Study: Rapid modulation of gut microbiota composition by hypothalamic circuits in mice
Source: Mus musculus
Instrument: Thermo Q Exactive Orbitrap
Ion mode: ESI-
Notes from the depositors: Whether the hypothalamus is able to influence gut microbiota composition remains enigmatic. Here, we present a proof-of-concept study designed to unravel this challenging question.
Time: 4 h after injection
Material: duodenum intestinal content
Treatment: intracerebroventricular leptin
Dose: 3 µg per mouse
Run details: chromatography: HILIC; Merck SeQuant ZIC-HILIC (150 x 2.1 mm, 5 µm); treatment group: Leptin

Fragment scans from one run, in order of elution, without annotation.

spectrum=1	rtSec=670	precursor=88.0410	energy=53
Product m/z  I(rel)
-------------------------
88.0411      10000
81.1065      191
70.3606      222
66.4153      188
62.8442      197
60.3813      205
56.7617      184
54.5266      212
51.2390      172

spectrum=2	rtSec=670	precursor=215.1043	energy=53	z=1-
Product m/z  I(rel)
-------------------------
215.1043     3657
171.0787     10000
153.0679     1472
127.0893     2568
125.0733     1377
114.0578     837
99.0574      1155
91.9934      1869
91.9883      961
74.0251      3289
74.0213      835

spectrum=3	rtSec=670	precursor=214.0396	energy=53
Product m/z  I(rel)
-------------------------
118.0526     8765
91.9927      2817
74.0248      10000
72.0094      2563

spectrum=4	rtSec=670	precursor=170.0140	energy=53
Product m/z  I(rel)
-------------------------
170.0144     1371
91.9933      433
91.9881      455
80.9656      10000
79.9578      2732
75.9883      389

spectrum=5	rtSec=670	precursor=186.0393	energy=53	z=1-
Product m/z  I(rel)
-------------------------
118.0526     10000
91.9897      1785
74.0251      6836
72.0091      3997

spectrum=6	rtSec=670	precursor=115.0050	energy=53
Product m/z  I(rel)
-------------------------
94.0554      8022
88.9314      10000
71.0143      8550
56.9510      8306
50.0709      8188

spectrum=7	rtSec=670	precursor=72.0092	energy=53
Product m/z  I(rel)
-------------------------
69.6424      10000
65.7057      8149
58.6707      7944
52.1490      8301

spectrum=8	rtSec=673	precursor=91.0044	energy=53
Product m/z  I(rel)
-------------------------
85.1685      9604
83.9814      9224
83.9353      9512
78.6726      10000
77.9008      9590
50.8787      7651
50.7482      7979

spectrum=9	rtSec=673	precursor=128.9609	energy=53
Product m/z  I(rel)
-------------------------
84.9437      10000
81.4877      2959
60.0814      2854
51.1794      2810

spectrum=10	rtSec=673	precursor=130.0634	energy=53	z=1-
Product m/z  I(rel)
-------------------------
88.0411      10000

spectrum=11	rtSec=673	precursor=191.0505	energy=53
Product m/z  I(rel)
-------------------------
137.0773     10000
118.0797     9766
110.9243     8984
82.3925      9561
77.6835      9072
73.3768      8716
61.7429      8804

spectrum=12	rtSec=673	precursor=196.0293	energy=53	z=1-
Product m/z  I(rel)
-------------------------
196.0288     1008
189.7937     743
166.0192     1436
136.0086     835
124.0089     2310
91.9914      1903
80.9658      2605
79.9579      10000

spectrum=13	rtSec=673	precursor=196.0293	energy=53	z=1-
Product m/z  I(rel)
-------------------------
161.9083     1108
122.9402     1115
114.8838     1124
90.9120      983
88.0411      10000

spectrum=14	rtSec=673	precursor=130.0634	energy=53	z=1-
Product m/z  I(rel)
-------------------------
91.9939      1383
89.0443      10000
89.0393      2244
88.0412      8066
63.0782      1024

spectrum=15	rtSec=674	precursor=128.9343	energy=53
Product m/z  I(rel)
-------------------------
115.8724     4961
109.6541     5371
104.8979     5693
94.6726      5918
88.1961      5991
84.9436      10000
70.4206      5693
66.5125      6089
54.8023      4697

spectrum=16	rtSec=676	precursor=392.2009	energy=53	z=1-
Product m/z  I(rel)
-------------------------
130.0634     774
91.9919      782
88.0411      10000

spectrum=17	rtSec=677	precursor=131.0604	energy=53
Product m/z  I(rel)
-------------------------
89.0444      10000
88.0411      5415

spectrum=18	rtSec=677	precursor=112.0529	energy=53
Product m/z  I(rel)
-------------------------
112.0534     10000
61.2633      2028

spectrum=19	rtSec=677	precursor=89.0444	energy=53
Product m/z  I(rel)
-------------------------
71.0493      9486
64.9806      10000
54.9376      9371

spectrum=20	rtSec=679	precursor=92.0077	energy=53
Product m/z  I(rel)
-------------------------
86.7009      10000
60.2636      8721
50.3751      7495

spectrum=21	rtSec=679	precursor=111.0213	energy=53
Product m/z  I(rel)
-------------------------
111.0214     309
78.9594      10000

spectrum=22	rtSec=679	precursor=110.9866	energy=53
Product m/z  I(rel)
-------------------------
78.9594      10000

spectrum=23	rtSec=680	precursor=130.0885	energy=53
Product m/z  I(rel)
-------------------------
88.0411      10000

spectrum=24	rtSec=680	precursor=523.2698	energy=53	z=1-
Product m/z  I(rel)
-------------------------
422.6890     2345
417.0488     2502
339.9256     2722
312.9273     2135
265.9459     3328
234.9462     2368
223.7733     2107
170.8808     2012
99.9340      2255
88.0411      10000

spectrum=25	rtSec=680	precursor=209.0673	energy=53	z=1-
Product m/z  I(rel)
-------------------------
141.0719     9336
110.8944     8901
110.1282     9336
109.0388     10000
91.9898      8931

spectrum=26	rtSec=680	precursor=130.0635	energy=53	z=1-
Product m/z  I(rel)
-------------------------
107.0867     4563
91.9903      5518
90.0453      10000
85.2117      4392
81.7154      4001
78.5855      4155
73.3414      4272
70.6725      3975
70.3396      4219
55.6589      3835

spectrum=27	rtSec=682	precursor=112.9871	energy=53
Product m/z  I(rel)
-------------------------
68.9958      10000

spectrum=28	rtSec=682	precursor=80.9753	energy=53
Product m/z  I(rel)
-------------------------
55.3094      9526
53.6649      9224
53.5480      10000

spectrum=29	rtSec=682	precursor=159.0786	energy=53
Product m/z  I(rel)
-------------------------
159.0790     10000
115.0891     3618
88.0411      5190
70.0455      1752
65.0943      1866

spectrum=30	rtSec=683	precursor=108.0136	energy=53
Product m/z  I(rel)
-------------------------
91.9915      395
64.9704      310
63.9625      10000
61.9884      341

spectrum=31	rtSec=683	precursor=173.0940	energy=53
Product m/z  I(rel)
-------------------------
154.9487     10000
150.8384     2644
106.1940     2854
90.3504      2705

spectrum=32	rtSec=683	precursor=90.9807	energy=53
Product m/z  I(rel)
-------------------------
77.6447      10000
63.0586      8477
57.1688      7891

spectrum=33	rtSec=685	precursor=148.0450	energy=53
Product m/z  I(rel)
-------------------------
105.2654     9873
95.6696      10000
66.8845      8052
63.8241      8057
51.0870      6602

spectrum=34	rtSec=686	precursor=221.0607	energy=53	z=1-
Product m/z  I(rel)
-------------------------
217.7800     5986
208.8151     5918
192.1607     6455
91.9928      10000
56.9559      5044

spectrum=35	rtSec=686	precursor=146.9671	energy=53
Product m/z  I(rel)
-------------------------
134.7200     681
122.6651     637
91.9896      941
91.8303      648
84.1385      629
79.9383      526
69.7741      671
69.7445      609
61.9884      10000
60.8601      618

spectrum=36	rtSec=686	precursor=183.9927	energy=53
Product m/z  I(rel)
-------------------------
168.1241     1663
113.9900     2559
91.9918      3115
71.1041      1473
69.9994      4700
68.9958      10000

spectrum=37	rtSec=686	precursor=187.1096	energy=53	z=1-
Product m/z  I(rel)
-------------------------
145.0997     9766
129.0367     8535
104.0740     8809
91.9926      10000

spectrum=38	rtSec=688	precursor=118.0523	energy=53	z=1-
Product m/z  I(rel)
-------------------------
118.0526     3413
74.0250      10000
72.0093      4739

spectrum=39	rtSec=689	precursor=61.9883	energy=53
Product m/z  I(rel)
-------------------------
61.9884      10000

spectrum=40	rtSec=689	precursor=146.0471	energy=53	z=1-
Product m/z  I(rel)
-------------------------
129.0404     6357
125.0420     924
103.0606     10000
103.0542     1338
102.0571     2957
91.9901      2111
61.9884      3594

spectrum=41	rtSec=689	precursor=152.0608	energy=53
Product m/z  I(rel)
-------------------------
152.0611     2749
134.0506     7373
107.0677     10000
91.9931      2979

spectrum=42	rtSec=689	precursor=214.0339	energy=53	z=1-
Product m/z  I(rel)
-------------------------
202.0858     3215
194.9615     4214
168.0289     7163
146.0474     9604
128.0366     8521
102.0572     10000
100.0415     3198
91.9923      5132
54.9000      2842

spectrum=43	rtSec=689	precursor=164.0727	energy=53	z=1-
Product m/z  I(rel)
-------------------------
157.2423     7979
152.6301     8721
147.0469     10000
93.6673      7090
80.7342      6094
74.0253      7988
70.7183      7725
62.8590      6919
52.4540      5864
51.6017      5615
50.1645      5605

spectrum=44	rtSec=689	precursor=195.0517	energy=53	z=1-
Product m/z  I(rel)
-------------------------
195.0528     7529
91.9916      7622
75.0092      10000
61.9856      5537

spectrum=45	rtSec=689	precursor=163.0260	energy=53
Product m/z  I(rel)
-------------------------
91.9910      10000
80.0209      6328
73.9327      7134

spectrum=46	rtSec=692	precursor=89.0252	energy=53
Product m/z  I(rel)
-------------------------
89.0252      10000
79.1030      185
77.4063      205
71.0141      309
67.4388      189

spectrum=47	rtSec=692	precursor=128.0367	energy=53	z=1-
Product m/z  I(rel)
-------------------------
128.0369     10000
91.9903      929
82.0301      459
74.9052      322

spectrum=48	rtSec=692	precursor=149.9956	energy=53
Product m/z  I(rel)
-------------------------
149.9965     10000
92.0805      6240
91.9934      9141
71.4463      5811
70.3485      5444
51.8895      5103

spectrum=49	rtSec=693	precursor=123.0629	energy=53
Product m/z  I(rel)
-------------------------
123.0630     3474
90.1110      2756
77.0289      10000
75.0131      6069
71.0335      2888
51.0782      2622

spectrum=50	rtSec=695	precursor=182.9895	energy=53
Product m/z  I(rel)
-------------------------
112.9871     2238
68.9958      10000

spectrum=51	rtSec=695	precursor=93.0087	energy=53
Product m/z  I(rel)
-------------------------
85.0377      10000
65.0143      9576

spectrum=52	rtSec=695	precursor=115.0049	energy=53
Product m/z  I(rel)
-------------------------
85.0137      10000
83.7280      9189
69.9900      8179
55.7244      9062
53.5122      7212

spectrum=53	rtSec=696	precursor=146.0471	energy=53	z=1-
Product m/z  I(rel)
-------------------------
91.9899      10000
91.4339      7329
86.7663      6382
84.4176      5601
74.3921      5669
69.5025      5308
50.6187      5215

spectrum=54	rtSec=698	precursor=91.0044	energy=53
Product m/z  I(rel)
-------------------------
83.9306      10000
76.2714      7339

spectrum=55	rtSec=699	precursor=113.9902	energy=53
Product m/z  I(rel)
-------------------------
97.0916      3833
91.9940      4634
91.9891      10000
84.9913      5137
82.1026      4060
76.8899      3660

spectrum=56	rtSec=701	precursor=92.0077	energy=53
Product m/z  I(rel)
-------------------------
86.7096      9678
79.9695      9170
74.0852      10000
68.6955      8877
64.8448      9517

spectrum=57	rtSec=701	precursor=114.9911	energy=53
Product m/z  I(rel)
-------------------------
107.4013     1958
91.9910      10000
76.0580      1842
70.3009      1521
66.6889      1769
60.2161      1390

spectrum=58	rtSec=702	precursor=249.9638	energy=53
Product m/z  I(rel)
-------------------------
113.9904     6865
112.9876     10000
91.9905      7832
85.9846      5698
68.9899      5112

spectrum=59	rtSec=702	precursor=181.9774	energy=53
Product m/z  I(rel)
-------------------------
150.0909     5400
113.9906     5771
103.3537     4431
102.8470     4968
91.9926      10000
70.5464      4011
56.5397      4185
50.1657      3840

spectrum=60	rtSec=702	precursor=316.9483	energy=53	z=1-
Product m/z  I(rel)
-------------------------
222.9468     4902
112.9869     10000
97.1267      5527
91.9910      9517

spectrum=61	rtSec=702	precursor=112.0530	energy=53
Product m/z  I(rel)
-------------------------
112.0531     10000
91.9909      4558
54.7326      548
52.5564      558

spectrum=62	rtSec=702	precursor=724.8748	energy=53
Product m/z  I(rel)
-------------------------
713.2229     876
588.9007     1864
520.9110     1711
501.0440     859
485.7361     853
452.9277     1519
299.8455     926
112.9872     10000
103.9987     759
91.9947      2123
91.9883      3027

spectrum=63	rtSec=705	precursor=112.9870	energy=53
Product m/z  I(rel)
-------------------------
91.9935      7017
91.9879      7979
87.1086      3591
84.9912      10000
76.0833      3784
68.9959      9229
58.0419      3547

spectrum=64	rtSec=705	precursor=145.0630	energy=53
Product m/z  I(rel)
-------------------------
145.0638     9800
127.0530     10000
122.1746     4041
77.8891      3584
71.5044      2913
68.8546      3838
51.4281      3264

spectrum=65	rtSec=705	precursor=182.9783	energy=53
Product m/z  I(rel)
-------------------------
112.9871     2502
68.9959      10000

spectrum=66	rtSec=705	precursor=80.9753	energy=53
Product m/z  I(rel)
-------------------------
68.9724      10000
62.6722      8467
61.6935      8999
53.6921      8643

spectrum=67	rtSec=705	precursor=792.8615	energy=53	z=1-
Product m/z  I(rel)
-------------------------
408.4910     1805
292.1313     1674
112.9870     10000
91.9920      2139

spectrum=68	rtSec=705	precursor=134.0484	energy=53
Product m/z  I(rel)
-------------------------
134.0489     10000
124.1051     2542
107.0380     5796
92.0268      2578

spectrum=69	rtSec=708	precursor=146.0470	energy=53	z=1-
Product m/z  I(rel)
-------------------------
146.0485     4807
102.0574     10000
91.9930      3872
69.8912      3892
64.9436      4338

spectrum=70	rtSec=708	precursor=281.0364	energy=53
Product m/z  I(rel)
-------------------------
213.0501     2830
153.1975     1329
149.8544     1111
145.0734     1521
145.0632     10000
128.0361     1925
127.0527     3672
91.9926      3235
84.0462      1545
58.0297      888

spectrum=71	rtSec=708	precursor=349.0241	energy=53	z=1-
Product m/z  I(rel)
-------------------------
278.9100     1300
249.8671     1300
213.0490     1681
145.0634     10000
127.0529     2456
104.9959     1442
91.9892      4182
74.0253      1366

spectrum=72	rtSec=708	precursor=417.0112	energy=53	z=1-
Product m/z  I(rel)
-------------------------
302.9049     2673
240.2735     2961
206.8475     2404
145.0632     10000
127.0527     3821
58.0299      3362

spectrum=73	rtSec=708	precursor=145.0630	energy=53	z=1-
Product m/z  I(rel)
-------------------------
129.0863     4966
128.0558     5078
102.0572     7998
91.9941      10000
91.9882      10000

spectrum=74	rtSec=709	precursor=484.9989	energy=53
Product m/z  I(rel)
-------------------------
175.3574     5049
145.0633     10000
138.2663     4534
58.6872      4216
